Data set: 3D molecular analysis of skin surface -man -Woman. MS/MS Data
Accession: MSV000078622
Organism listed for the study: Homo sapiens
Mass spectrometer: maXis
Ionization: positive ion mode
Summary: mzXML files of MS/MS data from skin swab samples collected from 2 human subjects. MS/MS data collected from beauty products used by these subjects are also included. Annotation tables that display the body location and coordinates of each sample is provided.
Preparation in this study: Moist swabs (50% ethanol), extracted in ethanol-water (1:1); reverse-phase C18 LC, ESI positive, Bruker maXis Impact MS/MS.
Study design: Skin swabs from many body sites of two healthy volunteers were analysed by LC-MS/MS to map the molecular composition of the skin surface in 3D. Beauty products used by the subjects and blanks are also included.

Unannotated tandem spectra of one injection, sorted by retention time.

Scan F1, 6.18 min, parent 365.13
moz=93.52 int=15
moz=130.45 int=5
moz=144.32 int=8
moz=202.71 int=4
moz=226.65 int=5
moz=226.95 int=11
moz=256.08 int=11
moz=283.45 int=11
moz=323.16 int=8
moz=343.93 int=12
moz=356.29 int=11
moz=363.19 int=7
moz=363.22 int=15
moz=363.33 int=9
moz=364.93 int=15
moz=365.14 int=100
moz=365.35 int=12
moz=365.40 int=5

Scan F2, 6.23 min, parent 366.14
moz=125.53 int=23
moz=161.93 int=50
moz=193.15 int=29
moz=223.84 int=22
moz=243.10 int=42
moz=300.91 int=37
moz=302.81 int=53
moz=305.15 int=47
moz=307.92 int=13
moz=308.55 int=13
moz=319.76 int=45
moz=333.21 int=45
moz=334.05 int=35
moz=365.75 int=13
moz=366.14 int=100
moz=366.22 int=38

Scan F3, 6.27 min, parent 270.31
moz=76.33 int=34
moz=106.97 int=17
moz=135.05 int=22
moz=158.97 int=46
moz=163.24 int=26
moz=183.73 int=26
moz=193.09 int=17
moz=204.96 int=13
moz=205.00 int=28
moz=211.21 int=20
moz=212.08 int=26
moz=224.90 int=20
moz=230.95 int=18
moz=251.97 int=26
moz=253.09 int=18
moz=268.19 int=19
moz=270.26 int=19
moz=270.32 int=100

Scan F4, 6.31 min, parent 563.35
moz=99.19 int=19
moz=203.16 int=18
moz=235.15 int=12
moz=288.17 int=16
moz=305.22 int=23
moz=342.87 int=11
moz=342.91 int=11
moz=426.70 int=12
moz=430.90 int=15
moz=443.28 int=19
moz=520.56 int=17
moz=540.76 int=18
moz=559.34 int=17
moz=560.88 int=17
moz=561.38 int=20
moz=563.15 int=21
moz=563.30 int=12
moz=563.36 int=100

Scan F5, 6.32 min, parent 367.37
moz=75.75 int=10
moz=109.11 int=10
moz=203.73 int=7
moz=233.11 int=9
moz=253.15 int=7
moz=274.69 int=8
moz=278.95 int=9
moz=300.92 int=10
moz=311.20 int=8
moz=322.31 int=11
moz=323.32 int=7
moz=332.35 int=10
moz=350.88 int=8
moz=362.22 int=8
moz=365.14 int=100
moz=367.14 int=8
moz=367.19 int=9
moz=367.37 int=76

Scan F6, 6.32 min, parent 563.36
moz=162.12 int=25
moz=180.92 int=32
moz=230.14 int=30
moz=246.93 int=27
moz=288.92 int=25
moz=306.82 int=21
moz=327.19 int=27
moz=330.19 int=27
moz=334.23 int=23
moz=342.87 int=21
moz=508.83 int=26
moz=510.34 int=29
moz=544.67 int=27
moz=560.34 int=25
moz=560.89 int=25
moz=561.39 int=22
moz=563.35 int=100
moz=563.49 int=23

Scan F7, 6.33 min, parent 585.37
moz=242.93 int=36
moz=298.98 int=35
moz=330.29 int=17
moz=337.11 int=48
moz=383.21 int=34
moz=403.69 int=24
moz=430.93 int=19
moz=446.88 int=23
moz=519.90 int=18
moz=539.12 int=40
moz=555.17 int=48
moz=562.14 int=27
moz=571.37 int=32
moz=582.89 int=46
moz=583.38 int=57
moz=583.70 int=52
moz=583.83 int=24
moz=585.37 int=100

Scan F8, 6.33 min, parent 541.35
moz=180.78 int=36
moz=239.13 int=34
moz=244.16 int=23
moz=273.17 int=24
moz=277.00 int=24
moz=288.92 int=27
moz=349.25 int=27
moz=368.91 int=35
moz=417.62 int=41
moz=427.23 int=22
moz=431.26 int=38
moz=489.49 int=31
moz=538.57 int=27
moz=538.67 int=34
moz=538.86 int=28
moz=539.29 int=38
moz=539.35 int=26
moz=541.35 int=100

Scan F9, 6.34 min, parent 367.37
moz=75.24 int=17
moz=121.50 int=14
moz=168.97 int=16
moz=175.14 int=17
moz=223.17 int=14
moz=225.67 int=18
moz=254.94 int=20
moz=279.03 int=19
moz=291.88 int=20
moz=308.19 int=14
moz=319.88 int=14
moz=322.31 int=29
moz=333.28 int=17
moz=341.14 int=16
moz=342.24 int=16
moz=365.13 int=87
moz=365.19 int=28
moz=367.37 int=100

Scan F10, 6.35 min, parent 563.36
moz=227.60 int=27
moz=250.18 int=29
moz=265.19 int=22
moz=273.69 int=31
moz=277.18 int=32
moz=362.93 int=31
moz=364.18 int=22
moz=371.17 int=25
moz=430.93 int=26
moz=431.92 int=29
moz=476.83 int=22
moz=508.74 int=34
moz=540.82 int=37
moz=561.38 int=39
moz=563.36 int=100
moz=563.64 int=28
moz=563.69 int=34
moz=563.73 int=27

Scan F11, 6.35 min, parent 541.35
moz=91.75 int=19
moz=286.32 int=14
moz=323.11 int=20
moz=332.21 int=17
moz=342.17 int=16
moz=370.72 int=21
moz=372.25 int=14
moz=449.18 int=17
moz=473.14 int=14
moz=492.13 int=14
moz=501.47 int=17
moz=511.51 int=16
moz=525.39 int=16
moz=538.85 int=24
moz=538.88 int=15
moz=539.36 int=26
moz=541.09 int=21
moz=541.34 int=100

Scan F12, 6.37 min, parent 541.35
moz=121.35 int=26
moz=135.01 int=22
moz=269.97 int=24
moz=275.19 int=28
moz=358.57 int=27
moz=370.70 int=14
moz=388.93 int=20
moz=436.26 int=25
moz=510.01 int=25
moz=510.51 int=27
moz=511.31 int=18
moz=537.86 int=14
moz=538.00 int=22
moz=538.34 int=20
moz=539.19 int=14
moz=539.33 int=26
moz=541.29 int=33
moz=541.34 int=100

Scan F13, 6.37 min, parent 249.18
moz=84.35 int=18
moz=135.05 int=100
moz=147.08 int=5
moz=166.47 int=25
moz=247.13 int=26
moz=249.15 int=18
moz=249.19 int=27

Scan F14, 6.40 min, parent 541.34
moz=107.97 int=20
moz=123.08 int=23
moz=226.95 int=18
moz=270.97 int=26
moz=282.91 int=30
moz=291.22 int=23
moz=375.21 int=25
moz=457.29 int=19
moz=494.85 int=33
moz=510.00 int=25
moz=525.94 int=19
moz=539.27 int=18
moz=539.34 int=32
moz=539.65 int=34
moz=539.69 int=34
moz=541.13 int=31
moz=541.34 int=100
moz=541.42 int=19

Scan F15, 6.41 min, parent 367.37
moz=78.14 int=11
moz=120.41 int=11
moz=153.19 int=10
moz=210.95 int=11
moz=243.04 int=10
moz=258.12 int=10
moz=266.82 int=10
moz=322.31 int=14
moz=322.37 int=9
moz=333.27 int=9
moz=340.06 int=10
moz=365.13 int=60
moz=367.14 int=11
moz=367.21 int=11
moz=367.27 int=12
moz=367.37 int=100
moz=367.43 int=12
moz=367.55 int=10

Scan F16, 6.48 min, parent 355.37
moz=154.70 int=11
moz=155.08 int=9
moz=194.13 int=12
moz=217.25 int=10
moz=220.94 int=11
moz=238.96 int=10
moz=265.24 int=10
moz=273.16 int=9
moz=310.30 int=13
moz=311.31 int=13
moz=312.15 int=13
moz=331.30 int=13
moz=333.87 int=9
moz=349.31 int=11
moz=353.21 int=9
moz=355.20 int=10
moz=355.23 int=9
moz=355.37 int=100

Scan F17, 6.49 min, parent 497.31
moz=158.97 int=31
moz=212.65 int=40
moz=226.96 int=46
moz=227.96 int=29
moz=257.53 int=40
moz=362.92 int=40
moz=364.93 int=35
moz=383.27 int=27
moz=430.91 int=30
moz=442.04 int=33
moz=452.83 int=31
moz=459.96 int=23
moz=494.23 int=35
moz=494.30 int=23
moz=495.23 int=32
moz=495.31 int=39
moz=495.64 int=44
moz=497.32 int=100

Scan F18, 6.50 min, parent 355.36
moz=165.00 int=32
moz=222.97 int=19
moz=230.29 int=18
moz=245.11 int=27
moz=288.93 int=26
moz=301.28 int=26
moz=310.31 int=67
moz=331.30 int=32
moz=332.33 int=39
moz=337.24 int=31
moz=355.08 int=23
moz=355.36 int=100

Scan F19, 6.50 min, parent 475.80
moz=118.53 int=60
moz=143.17 int=10
moz=159.14 int=29
moz=220.92 int=81
moz=279.20 int=63
moz=280.23 int=73
moz=294.94 int=71
moz=362.17 int=88
moz=365.14 int=50
moz=376.92 int=40
moz=398.85 int=77
moz=451.60 int=100
moz=473.30 int=46
moz=475.82 int=75
moz=475.97 int=23

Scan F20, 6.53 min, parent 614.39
moz=159.10 int=22
moz=256.95 int=25
moz=282.91 int=32
moz=320.92 int=22
moz=430.92 int=28
moz=436.78 int=18
moz=487.30 int=41
moz=492.00 int=28
moz=531.36 int=18
moz=544.83 int=26
moz=582.37 int=33
moz=588.69 int=34
moz=611.26 int=19
moz=612.38 int=28
moz=612.42 int=26
moz=612.72 int=32
moz=614.40 int=100
moz=614.54 int=18

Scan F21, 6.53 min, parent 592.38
moz=135.05 int=22
moz=217.18 int=22
moz=220.93 int=17
moz=247.10 int=18
moz=264.88 int=19
moz=332.85 int=20
moz=351.19 int=20
moz=360.73 int=18
moz=361.75 int=26
moz=370.19 int=26
moz=394.32 int=17
moz=442.61 int=26
moz=573.35 int=28
moz=578.77 int=24
moz=588.68 int=20
moz=590.37 int=19
moz=592.03 int=21
moz=592.38 int=100

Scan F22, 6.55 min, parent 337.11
moz=113.10 int=17
moz=127.15 int=15
moz=162.97 int=11
moz=203.02 int=11
moz=254.21 int=11
moz=258.87 int=14
moz=275.21 int=15
moz=276.16 int=8
moz=311.96 int=8
moz=319.82 int=8
moz=333.93 int=5
moz=337.02 int=15
moz=337.10 int=100
moz=337.22 int=10
moz=337.24 int=12

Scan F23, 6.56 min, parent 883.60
moz=207.94 int=30
moz=263.71 int=26
moz=282.95 int=28
moz=283.90 int=31
moz=368.89 int=28
moz=470.81 int=32
moz=482.81 int=30
moz=518.85 int=26
moz=525.82 int=30
moz=575.83 int=29
moz=587.12 int=32
moz=640.28 int=31
moz=730.52 int=33
moz=736.95 int=32
moz=747.85 int=36
moz=750.04 int=30
moz=786.74 int=28
moz=883.59 int=100

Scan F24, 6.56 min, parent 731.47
moz=227.62 int=28
moz=229.10 int=37
moz=320.17 int=33
moz=392.30 int=40
moz=416.88 int=26
moz=430.83 int=32
moz=524.95 int=29
moz=552.05 int=48
moz=567.73 int=26
moz=583.13 int=51
moz=626.78 int=26
moz=639.80 int=36
moz=685.77 int=33
moz=702.92 int=34
moz=717.04 int=26
moz=724.50 int=32
moz=729.48 int=30
moz=731.47 int=100

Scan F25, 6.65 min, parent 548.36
moz=221.13 int=13
moz=249.18 int=14
moz=264.19 int=9
moz=265.20 int=14
moz=268.97 int=10
moz=323.40 int=10
moz=343.20 int=9
moz=373.22 int=11
moz=374.15 int=11
moz=485.57 int=8
moz=533.62 int=17
moz=545.33 int=14
moz=545.81 int=9
moz=545.88 int=15
moz=546.42 int=10
moz=548.01 int=11
moz=548.24 int=11
moz=548.36 int=100

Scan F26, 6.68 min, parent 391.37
moz=111.66 int=5
moz=119.11 int=6
moz=138.82 int=1
moz=193.49 int=8
moz=225.06 int=9
moz=235.90 int=5
moz=256.97 int=5
moz=265.14 int=5
moz=331.16 int=6
moz=349.18 int=7
moz=353.28 int=5
moz=365.98 int=5
moz=376.86 int=5
moz=391.21 int=7
moz=391.37 int=100
moz=391.43 int=5
moz=391.54 int=4

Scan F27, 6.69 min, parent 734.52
moz=157.42 int=25
moz=181.15 int=31
moz=204.84 int=35
moz=244.42 int=31
moz=262.90 int=32
moz=365.01 int=39
moz=365.14 int=100
moz=366.14 int=71
moz=369.31 int=32
moz=369.40 int=26
moz=541.35 int=28
moz=599.86 int=26
moz=632.48 int=31
moz=672.77 int=34
moz=688.84 int=34
moz=731.47 int=26
moz=731.97 int=39
moz=732.96 int=28

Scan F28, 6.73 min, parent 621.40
moz=163.63 int=34
moz=209.10 int=34
moz=226.96 int=30
moz=236.16 int=21
moz=261.21 int=19
moz=277.14 int=24
moz=291.21 int=26
moz=329.24 int=22
moz=517.90 int=23
moz=551.83 int=28
moz=577.97 int=30
moz=591.78 int=23
moz=602.86 int=21
moz=603.78 int=23
moz=617.85 int=28
moz=618.93 int=26
moz=619.41 int=46
moz=621.40 int=100

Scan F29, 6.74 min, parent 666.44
moz=135.00 int=46
moz=221.94 int=51
moz=259.05 int=44
moz=308.01 int=36
moz=411.10 int=44
moz=424.38 int=48
moz=428.80 int=40
moz=439.79 int=48
moz=505.32 int=44
moz=569.40 int=64
moz=577.33 int=38
moz=590.45 int=44
moz=623.15 int=45
moz=662.96 int=48
moz=663.96 int=45
moz=664.38 int=53
moz=666.44 int=100
moz=666.73 int=39

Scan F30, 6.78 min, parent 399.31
moz=79.56 int=5
moz=267.84 int=33
moz=268.96 int=35
moz=340.86 int=20
moz=353.02 int=14
moz=373.34 int=36
moz=397.31 int=43
moz=399.31 int=100

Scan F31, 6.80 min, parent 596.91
moz=95.15 int=66
moz=176.03 int=58
moz=234.15 int=60
moz=337.10 int=42
moz=366.15 int=63
moz=387.82 int=52
moz=391.26 int=63
moz=443.28 int=58
moz=451.91 int=87
moz=527.17 int=52
moz=557.64 int=76
moz=567.81 int=43
moz=588.42 int=67
moz=593.89 int=78
moz=594.68 int=54
moz=595.16 int=42
moz=595.38 int=100
moz=596.89 int=49

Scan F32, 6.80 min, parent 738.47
moz=160.07 int=27
moz=203.11 int=19
moz=205.09 int=21
moz=399.25 int=19
moz=439.90 int=26
moz=448.26 int=26
moz=475.25 int=21
moz=488.86 int=21
moz=562.88 int=23
moz=655.90 int=21
moz=672.73 int=22
moz=673.43 int=23
moz=686.77 int=21
moz=703.27 int=21
moz=735.12 int=21
moz=735.43 int=23
moz=736.50 int=24
moz=738.47 int=100

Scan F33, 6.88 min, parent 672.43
moz=177.37 int=16
moz=226.95 int=21
moz=247.19 int=20
moz=288.90 int=19
moz=301.22 int=16
moz=592.80 int=22
moz=595.93 int=27
moz=607.83 int=14
moz=625.32 int=19
moz=633.39 int=21
moz=643.44 int=20
moz=656.46 int=26
moz=657.77 int=29
moz=668.44 int=26
moz=669.58 int=16
moz=670.36 int=20
moz=670.46 int=17
moz=672.45 int=100

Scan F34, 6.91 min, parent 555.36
moz=156.92 int=25
moz=198.64 int=25
moz=200.95 int=17
moz=233.14 int=26
moz=281.18 int=20
moz=308.90 int=16
moz=324.91 int=18
moz=327.91 int=18
moz=337.22 int=17
moz=395.26 int=18
moz=443.32 int=17
moz=489.88 int=21
moz=498.96 int=18
moz=534.00 int=18
moz=552.88 int=22
moz=553.27 int=19
moz=555.36 int=100
moz=555.59 int=23

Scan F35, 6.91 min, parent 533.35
moz=105.72 int=81
moz=233.08 int=50
moz=237.11 int=65
moz=249.00 int=100
moz=365.13 int=60
moz=366.14 int=55
moz=378.86 int=53
moz=438.77 int=58
moz=451.33 int=45
moz=455.33 int=56
moz=473.92 int=32
moz=518.32 int=37
moz=530.46 int=71
moz=530.85 int=42
moz=533.15 int=74
moz=533.35 int=63
moz=533.63 int=53
moz=533.70 int=34

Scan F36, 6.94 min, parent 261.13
moz=190.98 int=51
moz=193.34 int=22
moz=259.11 int=30
moz=261.13 int=100

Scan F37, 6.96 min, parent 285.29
moz=78.16 int=38
moz=81.67 int=42
moz=106.08 int=28
moz=133.02 int=29
moz=135.05 int=40
moz=136.82 int=31
moz=141.17 int=24
moz=191.17 int=32
moz=195.17 int=56
moz=214.69 int=25
moz=218.93 int=27
moz=262.43 int=28
moz=264.74 int=27
moz=265.78 int=23
moz=284.91 int=26
moz=285.22 int=24
moz=285.28 int=38
moz=285.33 int=100

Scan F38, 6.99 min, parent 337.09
moz=107.95 int=11
moz=114.87 int=7
moz=130.59 int=12
moz=142.88 int=6
moz=151.28 int=6
moz=153.26 int=7
moz=216.60 int=5
moz=241.03 int=6
moz=251.13 int=12
moz=261.36 int=9
moz=280.10 int=16
moz=314.92 int=11
moz=335.13 int=11
moz=335.17 int=6
moz=335.23 int=9
moz=336.95 int=9
moz=337.10 int=100
moz=337.16 int=10

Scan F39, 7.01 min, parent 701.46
moz=126.74 int=17
moz=226.94 int=29
moz=235.15 int=17
moz=255.68 int=28
moz=304.82 int=21
moz=362.92 int=34
moz=473.07 int=18
moz=492.88 int=21
moz=508.36 int=19
moz=518.84 int=27
moz=529.81 int=18
moz=566.90 int=20
moz=595.32 int=17
moz=698.45 int=32
moz=698.92 int=27
moz=699.13 int=27
moz=699.47 int=19
moz=701.46 int=100

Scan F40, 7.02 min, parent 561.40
moz=144.93 int=21
moz=158.97 int=11
moz=226.95 int=14
moz=288.92 int=16
moz=312.88 int=18
moz=354.91 int=8
moz=395.27 int=25
moz=519.30 int=14
moz=539.03 int=8
moz=558.43 int=18
moz=559.14 int=16
moz=561.19 int=9
moz=561.28 int=17
moz=561.41 int=100
moz=561.55 int=11

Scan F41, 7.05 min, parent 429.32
moz=218.60 int=14
moz=224.91 int=11
moz=226.95 int=25
moz=227.40 int=10
moz=236.18 int=8
moz=266.53 int=10
moz=320.23 int=15
moz=347.44 int=12
moz=387.23 int=10
moz=387.93 int=11
moz=415.76 int=9
moz=426.77 int=4
moz=427.38 int=9
moz=429.32 int=100
moz=429.37 int=11
moz=429.44 int=5

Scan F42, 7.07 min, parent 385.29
moz=111.38 int=10
moz=118.60 int=11
moz=151.95 int=9
moz=170.69 int=8
moz=208.50 int=6
moz=220.10 int=15
moz=223.19 int=10
moz=303.89 int=7
moz=341.67 int=8
moz=359.46 int=9
moz=382.95 int=9
moz=383.12 int=8
moz=383.27 int=13
moz=383.39 int=11
moz=383.41 int=10
moz=383.64 int=9
moz=385.18 int=9
moz=385.29 int=100

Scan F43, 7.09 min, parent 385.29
moz=117.89 int=19
moz=146.87 int=16
moz=158.96 int=20
moz=195.03 int=14
moz=219.55 int=12
moz=235.13 int=17
moz=241.69 int=15
moz=252.91 int=9
moz=302.22 int=13
moz=356.23 int=11
moz=376.99 int=13
moz=383.11 int=12
moz=383.23 int=9
moz=383.37 int=15
moz=383.41 int=18
moz=385.17 int=16
moz=385.23 int=10
moz=385.29 int=100

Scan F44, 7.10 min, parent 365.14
moz=108.47 int=18
moz=146.92 int=15
moz=158.96 int=30
moz=191.60 int=12
moz=196.58 int=30
moz=226.96 int=21
moz=227.91 int=14
moz=229.01 int=23
moz=277.19 int=15
moz=281.93 int=15
moz=303.07 int=20
moz=305.19 int=20
moz=324.90 int=16
moz=348.24 int=11
moz=349.20 int=18
moz=363.19 int=12
moz=363.28 int=16
moz=365.13 int=100

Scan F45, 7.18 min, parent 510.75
moz=184.89 int=71
moz=226.95 int=53
moz=250.19 int=52
moz=254.11 int=74
moz=256.79 int=19
moz=267.06 int=66
moz=267.89 int=53
moz=374.94 int=58
moz=377.33 int=47
moz=428.88 int=56
moz=462.91 int=44
moz=487.11 int=73
moz=494.31 int=100
moz=508.31 int=82

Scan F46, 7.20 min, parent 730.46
moz=158.96 int=38
moz=187.18 int=35
moz=226.95 int=40
moz=227.95 int=33
moz=244.91 int=25
moz=268.13 int=25
moz=294.94 int=38
moz=337.10 int=32
moz=425.21 int=30
moz=463.17 int=32
moz=514.85 int=32
moz=526.85 int=37
moz=679.82 int=26
moz=685.86 int=28
moz=727.97 int=45
moz=728.51 int=46
moz=728.80 int=37
moz=730.47 int=100

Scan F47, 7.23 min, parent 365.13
moz=99.21 int=8
moz=113.06 int=12
moz=145.45 int=9
moz=161.45 int=11
moz=174.92 int=12
moz=176.60 int=15
moz=197.14 int=11
moz=216.27 int=9
moz=226.94 int=11
moz=265.57 int=8
moz=295.97 int=8
moz=315.65 int=12
moz=318.46 int=9
moz=329.52 int=9
moz=362.24 int=11
moz=363.25 int=15
moz=365.13 int=100
moz=365.20 int=10

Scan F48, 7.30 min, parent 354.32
moz=103.06 int=14
moz=131.84 int=17
moz=195.12 int=16
moz=212.98 int=14
moz=216.92 int=16
moz=219.14 int=18
moz=226.94 int=26
moz=245.14 int=18
moz=288.91 int=14
moz=295.27 int=18
moz=310.31 int=20
moz=331.30 int=37
moz=335.31 int=23
moz=337.15 int=14
moz=353.92 int=15
moz=354.13 int=17
moz=354.32 int=100
moz=354.51 int=14

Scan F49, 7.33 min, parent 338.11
moz=149.33 int=40
moz=151.27 int=46
moz=157.15 int=25
moz=161.26 int=31
moz=174.67 int=38
moz=185.17 int=42
moz=197.07 int=27
moz=210.01 int=24
moz=252.52 int=19
moz=257.25 int=48
moz=263.74 int=31
moz=303.30 int=22
moz=319.29 int=22
moz=336.09 int=36
moz=337.88 int=32
moz=338.11 int=100
moz=338.16 int=18
moz=338.34 int=30

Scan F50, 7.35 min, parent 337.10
moz=96.40 int=10
moz=206.54 int=8
moz=216.68 int=13
moz=237.96 int=7
moz=244.65 int=11
moz=266.08 int=5
moz=272.79 int=8
moz=318.88 int=7
moz=322.32 int=9
moz=335.22 int=5
moz=335.29 int=10
moz=337.10 int=100
moz=337.16 int=10
moz=337.23 int=4
moz=337.35 int=11
moz=337.46 int=3

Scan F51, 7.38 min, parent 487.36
moz=281.10 int=7
moz=313.21 int=11
moz=368.80 int=13
moz=438.25 int=22
moz=465.62 int=9
moz=481.95 int=9
moz=485.14 int=27
moz=487.11 int=16
moz=487.35 int=100

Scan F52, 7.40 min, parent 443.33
moz=116.73 int=9
moz=166.91 int=11
moz=167.61 int=18
moz=188.34 int=14
moz=193.05 int=11
moz=226.95 int=12
moz=264.18 int=11
moz=288.92 int=15
moz=305.50 int=11
moz=403.43 int=12
moz=424.18 int=15
moz=425.00 int=10
moz=425.36 int=10
moz=427.26 int=17
moz=443.18 int=12
moz=443.33 int=100
moz=443.50 int=11
moz=443.68 int=14

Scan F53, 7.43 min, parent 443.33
moz=238.10 int=26
moz=287.62 int=20
moz=330.30 int=11
moz=377.22 int=24
moz=379.32 int=17
moz=399.01 int=22
moz=441.29 int=16
moz=441.61 int=6
moz=443.34 int=100
moz=443.71 int=5

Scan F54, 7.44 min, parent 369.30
moz=99.02 int=7
moz=102.58 int=10
moz=197.68 int=13
moz=213.05 int=10
moz=249.25 int=16
moz=309.22 int=9
moz=324.33 int=23
moz=325.33 int=40
moz=367.13 int=28
moz=369.05 int=17
moz=369.22 int=16
moz=369.25 int=4
moz=369.29 int=20
moz=369.38 int=100

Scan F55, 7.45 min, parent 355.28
moz=74.95 int=9
moz=101.25 int=5
moz=109.10 int=13
moz=128.67 int=9
moz=149.82 int=14
moz=299.17 int=6
moz=313.30 int=10
moz=315.28 int=13
moz=321.29 int=4
moz=330.89 int=10
moz=331.31 int=18
moz=332.31 int=20
moz=347.70 int=8
moz=353.29 int=9
moz=355.28 int=100
moz=355.34 int=9

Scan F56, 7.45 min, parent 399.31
moz=110.40 int=22
moz=116.88 int=8
moz=199.07 int=9
moz=221.34 int=11
moz=258.90 int=13
moz=271.12 int=13
moz=292.16 int=12
moz=314.84 int=17
moz=331.91 int=6
moz=334.19 int=14
moz=352.34 int=26
moz=352.75 int=8
moz=353.36 int=13
moz=394.79 int=11
moz=395.23 int=19
moz=397.42 int=85
moz=399.24 int=13
moz=399.31 int=100

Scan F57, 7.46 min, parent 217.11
moz=121.96 int=37
moz=147.76 int=36
moz=171.01 int=42
moz=197.03 int=30
moz=215.13 int=30
moz=215.55 int=16
moz=217.10 int=100

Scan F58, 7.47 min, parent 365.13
moz=81.31 int=9
moz=85.77 int=7
moz=134.09 int=8
moz=158.96 int=11
moz=216.92 int=7
moz=218.10 int=9
moz=218.90 int=8
moz=226.95 int=11
moz=236.54 int=12
moz=259.42 int=8
moz=298.99 int=8
moz=299.16 int=9
moz=313.12 int=8
moz=324.31 int=10
moz=345.63 int=8
moz=363.23 int=9
moz=363.31 int=8
moz=365.13 int=100

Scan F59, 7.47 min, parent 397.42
moz=82.49 int=8
moz=104.68 int=16
moz=170.08 int=12
moz=209.89 int=4
moz=335.31 int=16
moz=352.36 int=20
moz=353.36 int=13
moz=354.26 int=7
moz=367.20 int=12
moz=380.21 int=17
moz=395.24 int=14
moz=395.79 int=12
moz=395.85 int=10
moz=397.18 int=21
moz=397.33 int=17
moz=397.42 int=100
moz=397.52 int=17
moz=397.60 int=7

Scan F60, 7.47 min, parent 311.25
moz=180.49 int=5
moz=207.10 int=16
moz=255.21 int=45
moz=256.19 int=40
moz=262.73 int=16
moz=268.17 int=32
moz=289.93 int=14
moz=309.14 int=37
moz=310.90 int=42
moz=311.09 int=41
moz=311.21 int=31
moz=311.26 int=100
moz=311.41 int=9
